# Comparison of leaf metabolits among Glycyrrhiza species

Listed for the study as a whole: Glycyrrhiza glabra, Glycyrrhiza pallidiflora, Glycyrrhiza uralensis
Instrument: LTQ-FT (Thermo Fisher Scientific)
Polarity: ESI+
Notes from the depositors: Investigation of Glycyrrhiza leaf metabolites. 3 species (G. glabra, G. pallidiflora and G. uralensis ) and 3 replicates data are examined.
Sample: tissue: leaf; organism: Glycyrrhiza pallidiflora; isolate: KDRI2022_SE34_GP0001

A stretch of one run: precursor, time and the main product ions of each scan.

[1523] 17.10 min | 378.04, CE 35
**Dominant (above 50% of base peak)** 309.97

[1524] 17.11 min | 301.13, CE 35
**Dominant (above 50% of base peak)** 184.98
**Intermediate (10-50%)** 139.20, 203.24, 240.96, 271.26, 283.23, 291.66
**Minor (below 10%)** 214.98, 227.34, 243.07, 255.34, 257.63, 259.04, 293.19

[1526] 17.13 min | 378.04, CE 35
**Dominant (above 50% of base peak)** 309.97

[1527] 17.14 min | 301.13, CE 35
**Dominant (above 50% of base peak)** 139.12, 185.07, 271.09, 283.11
**Intermediate (10-50%)** 180.98, 197.30, 203.17, 210.76, 215.07, 241.16, 255.23, 260.01, 277.76, 292.26

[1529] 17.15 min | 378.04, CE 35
**Dominant (above 50% of base peak)** 310.00

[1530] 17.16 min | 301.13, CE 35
**Dominant (above 50% of base peak)** 185.07, 271.10
**Intermediate (10-50%)** 139.21, 173.23, 197.37, 201.23, 202.31, 203.21, 210.77, 215.27, 241.03, 242.41, 283.13, 291.74

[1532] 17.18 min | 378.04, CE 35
**Dominant (above 50% of base peak)** 309.97

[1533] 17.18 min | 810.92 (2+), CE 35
**Dominant (above 50% of base peak)** 679.82, 736.36, 737.01
**Intermediate (10-50%)** 665.86, 680.49, 722.38, 723.05, 787.90, 788.61, 793.22, 1065.51, 1164.58, 1165.61, 1221.58

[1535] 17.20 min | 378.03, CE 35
**Dominant (above 50% of base peak)** 309.95

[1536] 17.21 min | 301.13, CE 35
**Dominant (above 50% of base peak)** 185.08, 271.19, 283.06
**Intermediate (10-50%)** 139.20, 203.08, 231.37, 241.03, 260.13, 273.38, 292.02
**Minor (below 10%)** 219.73, 227.28, 254.05, 292.91

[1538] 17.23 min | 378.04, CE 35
**Dominant (above 50% of base peak)** 309.98

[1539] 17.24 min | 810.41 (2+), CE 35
**Dominant (above 50% of base peak)** 680.05, 736.58
**Intermediate (10-50%)** 666.09, 722.63, 788.13, 1164.54, 1165.57
**Minor (below 10%)** 680.99, 737.46, 793.24, 994.46, 1065.46, 1221.57, 1222.58
